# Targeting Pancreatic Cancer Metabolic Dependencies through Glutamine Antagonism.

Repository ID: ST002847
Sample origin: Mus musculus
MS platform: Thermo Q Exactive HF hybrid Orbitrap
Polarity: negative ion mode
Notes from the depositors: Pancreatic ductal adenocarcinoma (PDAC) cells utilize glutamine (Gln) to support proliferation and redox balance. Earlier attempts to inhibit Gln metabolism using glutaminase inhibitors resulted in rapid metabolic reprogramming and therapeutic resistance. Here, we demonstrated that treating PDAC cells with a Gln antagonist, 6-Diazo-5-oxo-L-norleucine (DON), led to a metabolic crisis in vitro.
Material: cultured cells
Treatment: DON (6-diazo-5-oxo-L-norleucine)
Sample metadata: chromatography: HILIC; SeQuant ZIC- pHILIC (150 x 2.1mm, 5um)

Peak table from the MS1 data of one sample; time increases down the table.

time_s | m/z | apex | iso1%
695 | 377.001 | 4.0e4 | -
695 | 78.099 | 3.1e4 | -
696 | 453.072 | 1.5e5 | 18
696 | 341.108 | 1.1e5 | 13
696 | 78.066 | 8.1e4 | -
696 | 78.089 | 7.1e4 | -
696 | 111.019 | 4.2e4 | -
696 | 143.045 | 4.1e4 | -
696 | 307.348 | 3.3e4 | -
696 | 292.058 | 3.0e4 | -
696 | 336.326 | 2.8e4 | -
697 | 78.077 | 8.1e4 | -
697 | 130.086 | 7.0e4 | -
697 | 487.978 | 5.4e4 | -
697 | 89.041 | 4.9e4 | -
697 | 304.813 | 4.4e4 | -
697 | 111.018 | 3.3e4 | -
697 | 121.950 | 2.7e4 | -
699 | 135.970 | 1.1e5 | -
699 | 94.996 | 1.0e5 | -
699 | 78.088 | 8.7e4 | -
699 | 78.065 | 7.6e4 | -
699 | 335.094 | 6.5e4 | -
699 | 578.086 | 5.0e4 | -
699 | 475.054 | 4.1e4 | -
699 | 91.036 | 4.0e4 | -
699 | 123.926 | 3.9e4 | -
699 | 167.057 | 3.3e4 | -
700 | 466.122 | 8.6e4 | 19
700 | 145.050 | 4.6e4 | -
700 | 111.007 | 4.6e4 | -
700 | 143.034 | 4.5e4 | -
700 | 116.071 | 4.1e4 | -
700 | 414.127 | 3.7e4 | -
700 | 272.999 | 3.2e4 | -
700 | 187.072 | 3.1e4 | -
701 | 297.972 | 5.0e4 | -
701 | 125.005 | 4.6e4 | -
702 | 249.021 | 8.1e4 | -
702 | 191.055 | 4.5e4 | -
702 | 161.055 | 3.6e4 | -
704 | 131.045 | 2.1e5 | -
704 | 78.076 | 6.8e4 | -
705 | 121.994 | 1.2e5 | -
705 | 94.963 | 9.8e4 | -
705 | 295.093 | 9.5e4 | -
705 | 364.091 | 3.3e4 | -
705 | 113.034 | 3.0e4 | -
705 | 488.160 | 2.8e4 | -
707 | 306.175 | 1.7e5 | -
707 | 94.996 | 9.5e4 | -
707 | 114.901 | 8.5e4 | -
707 | 193.034 | 8.4e4 | -
707 | 121.999 | 5.6e4 | -
707 | 375.949 | 3.2e4 | -
707 | 121.965 | 3.2e4 | -
707 | 78.084 | 3.1e4 | -
707 | 122.021 | 3.0e4 | -
707 | 78.098 | 2.8e4 | -
708 | 315.024 | 4.8e4 | -
708 | 122.023 | 3.9e4 | -
708 | 335.074 | 3.8e4 | -
708 | 78.081 | 3.6e4 | -
708 | 182.045 | 3.5e4 | -
708 | 225.998 | 3.4e4 | -
708 | 122.003 | 3.3e4 | -
708 | 152.534 | 3.1e4 | -
708 | 205.071 | 2.9e4 | -
709 | 305.977 | 1.6e5 | -
709 | 337.062 | 1.4e5 | -
709 | 200.056 | 1.2e5 | -
709 | 122.017 | 1.1e5 | -
709 | 121.972 | 1.1e5 | -
709 | 94.962 | 8.4e4 | -
709 | 204.050 | 5.1e4 | -
709 | 329.124 | 4.9e4 | -
709 | 497.092 | 3.5e4 | -
709 | 78.054 | 3.5e4 | -
709 | 327.996 | 2.8e4 | -
709 | 113.035 | 2.7e4 | -
711 | 306.172 | 1.7e5 | -
711 | 304.114 | 1.6e5 | 12
711 | 78.088 | 1.1e5 | -
711 | 78.077 | 1.0e5 | -
711 | 78.065 | 8.5e4 | -
711 | 487.974 | 8.1e4 | -
711 | 145.628 | 7.8e4 | -
711 | 146.463 | 7.8e4 | -
711 | 165.979 | 7.5e4 | -
711 | 468.127 | 6.9e4 | -
711 | 331.054 | 6.3e4 | -
711 | 78.088 | 5.9e4 | -
711 | 78.099 | 5.1e4 | -
711 | 129.031 | 4.6e4 | -
711 | 131.034 | 4.3e4 | -
711 | 145.061 | 4.2e4 | -
711 | 129.018 | 4.2e4 | -
711 | 359.044 | 3.9e4 | -
711 | 386.130 | 3.9e4 | -
711 | 116.898 | 3.7e4 | -
711 | 137.103 | 3.5e4 | -
711 | 382.099 | 3.4e4 | -
711 | 122.005 | 3.4e4 | -
711 | 121.951 | 3.3e4 | -
711 | 143.107 | 3.0e4 | -
711 | 78.094 | 2.9e4 | -
711 | 122.028 | 2.8e4 | -
711 | 122.084 | 2.7e4 | -
712 | 172.957 | 1.9e5 | -
712 | 136.862 | 1.6e5 | -
712 | 139.006 | 1.5e5 | -
712 | 78.066 | 1.1e5 | -
712 | 266.939 | 1.0e5 | -
712 | 121.973 | 8.5e4 | -
712 | 151.055 | 7.4e4 | -
712 | 151.062 | 7.2e4 | -
712 | 357.132 | 7.1e4 | -
712 | 325.183 | 5.4e4 | -
712 | 146.429 | 5.2e4 | -
712 | 423.028 | 3.4e4 | -
712 | 397.987 | 3.4e4 | -
712 | 788.542 | 3.2e4 | -
712 | 443.139 | 3.0e4 | -
712 | 122.007 | 2.7e4 | -
713 | 188.962 | 1.7e5 | -
713 | 121.996 | 1.4e5 | -
713 | 265.082 | 1.2e5 | -
713 | 122.018 | 1.1e5 | -
713 | 78.067 | 1.0e5 | -
713 | 321.094 | 1.0e5 | -
713 | 78.090 | 9.1e4 | -
713 | 280.020 | 7.7e4 | -
713 | 248.022 | 7.4e4 | -
713 | 78.078 | 7.3e4 | -
713 | 487.981 | 6.9e4 | -
713 | 247.092 | 6.6e4 | -
713 | 151.056 | 5.1e4 | -
713 | 142.025 | 4.7e4 | -
713 | 157.050 | 4.4e4 | -
713 | 188.067 | 4.3e4 | -
713 | 145.662 | 4.2e4 | -
713 | 224.803 | 4.0e4 | -
713 | 122.040 | 3.8e4 | -
713 | 78.080 | 3.3e4 | -
713 | 258.038 | 3.2e4 | -
713 | 316.114 | 3.1e4 | -
713 | 78.054 | 3.0e4 | -
713 | 300.119 | 3.0e4 | -
713 | 281.983 | 3.0e4 | -
715 | 147.042 | 2.1e5 | 7
715 | 121.995 | 1.5e5 | -
715 | 102.073 | 1.3e5 | -
715 | 152.024 | 1.3e5 | -
715 | 121.974 | 1.1e5 | -
715 | 152.093 | 1.0e5 | -
715 | 147.015 | 9.4e4 | -
715 | 78.066 | 8.8e4 | -
715 | 151.062 | 7.7e4 | -
715 | 89.041 | 5.9e4 | -
715 | 117.018 | 5.7e4 | -
715 | 154.061 | 4.6e4 | -
715 | 140.071 | 4.3e4 | -
715 | 264.108 | 2.9e4 | -
716 | 78.077 | 8.2e4 | -
716 | 78.089 | 5.8e4 | -
716 | 329.111 | 5.8e4 | -
716 | 325.185 | 3.9e4 | -
716 | 365.072 | 3.1e4 | -
716 | 411.107 | 2.9e4 | -
718 | 221.800 | 8.1e4 | -
718 | 78.066 | 6.9e4 | -
718 | 78.100 | 4.1e4 | -
719 | 122.019 | 8.0e4 | -
719 | 78.089 | 7.1e4 | -
719 | 96.951 | 6.5e4 | -
719 | 89.041 | 6.0e4 | -
719 | 351.093 | 4.6e4 | -
719 | 191.055 | 4.5e4 | -
719 | 152.011 | 4.0e4 | -
719 | 111.007 | 3.7e4 | -
719 | 343.205 | 3.6e4 | -
719 | 91.005 | 3.3e4 | -
719 | 283.104 | 3.3e4 | -
721 | 321.129 | 1.7e5 | 13
721 | 168.043 | 6.7e4 | -
721 | 78.970 | 5.2e4 | -
721 | 76.957 | 2.8e4 | -
722 | 121.974 | 7.1e4 | -
722 | 168.042 | 6.5e4 | -
722 | 301.064 | 6.1e4 | -
722 | 78.088 | 5.9e4 | -
722 | 112.985 | 5.0e4 | -
722 | 102.019 | 3.1e4 | -
723 | 122.984 | 1.0e5 | -
723 | 74.012 | 9.1e4 | -
723 | 74.035 | 8.5e4 | -
723 | 96.951 | 6.8e4 | -
723 | 121.970 | 6.5e4 | -
723 | 300.048 | 5.2e4 | -
723 | 78.087 | 5.2e4 | -
723 | 147.029 | 5.1e4 | -
723 | 173.998 | 4.0e4 | -
723 | 152.010 | 3.8e4 | -
723 | 139.043 | 3.6e4 | -
723 | 169.097 | 2.9e4 | -
723 | 116.045 | 2.8e4 | -
725 | 77.027 | 1.2e5 | -
725 | 95.960 | 1.2e5 | -
725 | 267.071 | 8.2e4 | -
725 | 89.042 | 7.4e4 | -
725 | 78.945 | 5.0e4 | -
725 | 174.081 | 4.5e4 | -
725 | 308.097 | 4.1e4 | -
725 | 91.049 | 3.2e4 | -
725 | 397.114 | 3.2e4 | -
725 | 241.011 | 3.0e4 | -
725 | 182.102 | 3.0e4 | -
725 | 182.013 | 2.9e4 | -
726 | 119.016 | 1.4e5 | -
726 | 133.026 | 1.2e5 | -
726 | 159.029 | 4.1e4 | -
728 | 287.049 | 1.3e5 | -
728 | 121.996 | 1.1e5 | -
728 | 133.027 | 8.2e4 | -
728 | 74.012 | 7.8e4 | -
728 | 154.011 | 7.8e4 | -
728 | 292.059 | 7.5e4 | -
728 | 78.066 | 7.2e4 | -
728 | 96.986 | 6.5e4 | -
728 | 130.050 | 5.2e4 | -
728 | 157.050 | 3.1e4 | -
728 | 286.104 | 2.9e4 | -
728 | 78.055 | 2.9e4 | -
729 | 88.024 | 1.1e5 | -
729 | 78.078 | 7.6e4 | -
729 | 119.029 | 5.2e4 | -
729 | 369.066 | 3.3e4 | -
731 | 88.054 | 1.0e5 | -
731 | 94.996 | 9.4e4 | -
731 | 71.013 | 8.7e4 | -
731 | 214.104 | 8.1e4 | -
731 | 121.975 | 7.1e4 | -
731 | 213.990 | 6.5e4 | -
731 | 522.168 | 3.4e4 | -
731 | 343.994 | 2.7e4 | -
732 | 96.985 | 6.4e4 | -
732 | 580.045 | 4.3e4 | -
732 | 558.301 | 3.5e4 | -
732 | 78.090 | 3.2e4 | -
732 | 123.926 | 3.1e4 | -
732 | 159.029 | 3.0e4 | -
732 | 131.671 | 2.9e4 | -
732 | 132.389 | 2.9e4 | -
733 | 134.046 | 6.9e4 | -
735 | 135.970 | 1.1e5 | -
735 | 122.019 | 7.2e4 | -
735 | 78.089 | 5.8e4 | -
735 | 225.795 | 4.8e4 | -
736 | 94.962 | 9.7e4 | -
736 | 161.045 | 8.9e4 | -
736 | 243.027 | 7.8e4 | -
736 | 229.073 | 4.7e4 | -
736 | 304.043 | 2.8e4 | -
737 | 104.015 | 4.0e4 | -
737 | 450.172 | 3.2e4 | -
738 | 80.964 | 1.6e5 | -
738 | 132.057 | 1.2e5 | -
738 | 228.948 | 6.8e4 | -
738 | 212.962 | 6.7e4 | -
738 | 360.140 | 3.3e4 | -
738 | 104.015 | 3.2e4 | -
740 | 306.988 | 9.1e4 | -
740 | 248.983 | 6.6e4 | -
740 | 78.067 | 5.8e4 | -
740 | 305.980 | 4.9e4 | -
740 | 78.078 | 4.6e4 | -
740 | 170.965 | 4.5e4 | -
740 | 326.960 | 4.5e4 | -
740 | 306.175 | 4.2e4 | -
740 | 269.088 | 4.0e4 | -
740 | 536.094 | 3.8e4 | -
740 | 171.047 | 3.5e4 | -
740 | 418.103 | 2.7e4 | -
741 | 270.967 | 1.6e5 | -
741 | 217.082 | 1.1e5 | -
741 | 247.093 | 7.6e4 | -
741 | 121.998 | 6.4e4 | -
741 | 78.078 | 4.7e4 | -
741 | 459.030 | 3.8e4 | -
741 | 274.104 | 3.6e4 | -
741 | 401.024 | 3.3e4 | -
741 | 384.965 | 3.2e4 | -
741 | 169.098 | 2.8e4 | -
742 | 94.963 | 1.0e5 | -
742 | 190.017 | 6.4e4 | -
743 | 134.046 | 1.7e5 | -
743 | 167.056 | 3.0e4 | -
743 | 177.040 | 2.9e4 | -
745 | 78.090 | 4.3e4 | -
745 | 630.110 | 3.6e4 | -
746 | 553.046 | 1.6e5 | 17
746 | 485.057 | 1.1e5 | -
746 | 382.994 | 8.9e4 | -
746 | 495.041 | 6.9e4 | -
746 | 478.982 | 5.3e4 | -
746 | 597.072 | 4.4e4 | -
746 | 620.125 | 4.4e4 | -
748 | 468.998 | 9.5e4 | -
748 | 181.013 | 8.9e4 | -
748 | 345.010 | 6.7e4 | -
748 | 587.088 | 6.2e4 | -
748 | 116.933 | 6.0e4 | -
748 | 78.090 | 5.1e4 | -
748 | 138.979 | 3.3e4 | -
748 | 116.071 | 2.7e4 | -
749 | 80.964 | 1.8e5 | -
749 | 114.935 | 1.6e5 | -
749 | 94.996 | 9.4e4 | -
749 | 697.044 | 7.3e4 | 26
749 | 121.998 | 7.3e4 | -
749 | 243.098 | 6.8e4 | -
749 | 89.041 | 6.4e4 | -
749 | 121.975 | 5.2e4 | -
749 | 165.978 | 5.1e4 | -
749 | 78.067 | 4.8e4 | -
749 | 91.037 | 3.8e4 | -
749 | 111.019 | 3.7e4 | -
749 | 185.056 | 3.5e4 | -
749 | 194.024 | 2.9e4 | -
749 | 123.926 | 2.8e4 | -
749 | 137.023 | 2.7e4 | -
750 | 322.925 | 1.1e5 | -
750 | 78.089 | 4.3e4 | -
750 | 224.023 | 3.7e4 | -
750 | 143.045 | 3.4e4 | -
750 | 84.008 | 3.3e4 | -
750 | 93.033 | 3.2e4 | -
750 | 417.017 | 3.2e4 | -
750 | 280.022 | 3.1e4 | -
750 | 142.025 | 3.0e4 | -
752 | 114.901 | 6.5e4 | -
752 | 687.059 | 6.1e4 | -
752 | 192.017 | 5.3e4 | -
752 | 157.122 | 5.1e4 | -
752 | 572.088 | 5.0e4 | -
752 | 232.010 | 3.9e4 | -
752 | 524.079 | 3.5e4 | -
752 | 209.012 | 2.8e4 | -
752 | 260.023 | 2.7e4 | -
753 | 335.025 | 1.4e5 | -
753 | 78.079 | 5.0e4 | -
753 | 503.998 | 3.4e4 | -
754 | 313.141 | 1.3e5 | -
754 | 613.138 | 7.9e4 | 22
754 | 322.044 | 6.1e4 | -
754 | 323.130 | 5.1e4 | -
754 | 524.997 | 5.1e4 | -
754 | 534.982 | 2.9e4 | -
756 | 543.008 | 1.2e5 | 14
756 | 346.055 | 5.2e4 | -
756 | 91.037 | 3.0e4 | -
757 | 190.017 | 1.1e5 | -
757 | 169.029 | 9.0e4 | -
757 | 552.992 | 7.6e4 | 15
757 | 122.020 | 5.7e4 | -
757 | 194.024 | 4.5e4 | -
757 | 172.024 | 2.7e4 | -
759 | 168.950 | 1.3e5 | -
759 | 78.945 | 1.0e5 | -
759 | 89.041 | 6.5e4 | -
759 | 121.977 | 5.1e4 | -
759 | 68.049 | 3.7e4 | -
760 | 364.022 | 1.6e5 | -
760 | 121.999 | 6.7e4 | -
760 | 78.090 | 5.9e4 | -
760 | 618.084 | 5.7e4 | -
760 | 78.079 | 4.9e4 | -
760 | 487.992 | 4.0e4 | -
760 | 78.068 | 3.3e4 | -
760 | 428.025 | 2.9e4 | -
761 | 96.985 | 1.8e5 | -
761 | 338.876 | 1.5e5 | -
761 | 339.098 | 1.1e5 | -
761 | 365.999 | 6.8e4 | -
761 | 78.067 | 6.4e4 | -
761 | 121.976 | 6.3e4 | -
761 | 448.003 | 4.6e4 | -
761 | 325.943 | 4.3e4 | -
761 | 190.972 | 3.8e4 | -
761 | 309.004 | 3.1e4 | -
761 | 362.933 | 3.1e4 | -
761 | 266.967 | 3.0e4 | -
761 | 229.956 | 2.7e4 | -
761 | 78.102 | 2.7e4 | -
763 | 129.018 | 2.0e5 | -
763 | 73.028 | 9.6e4 | -
763 | 440.910 | 8.9e4 | -
763 | 360.970 | 8.4e4 | -
763 | 356.999 | 7.0e4 | -
763 | 416.964 | 5.7e4 | -
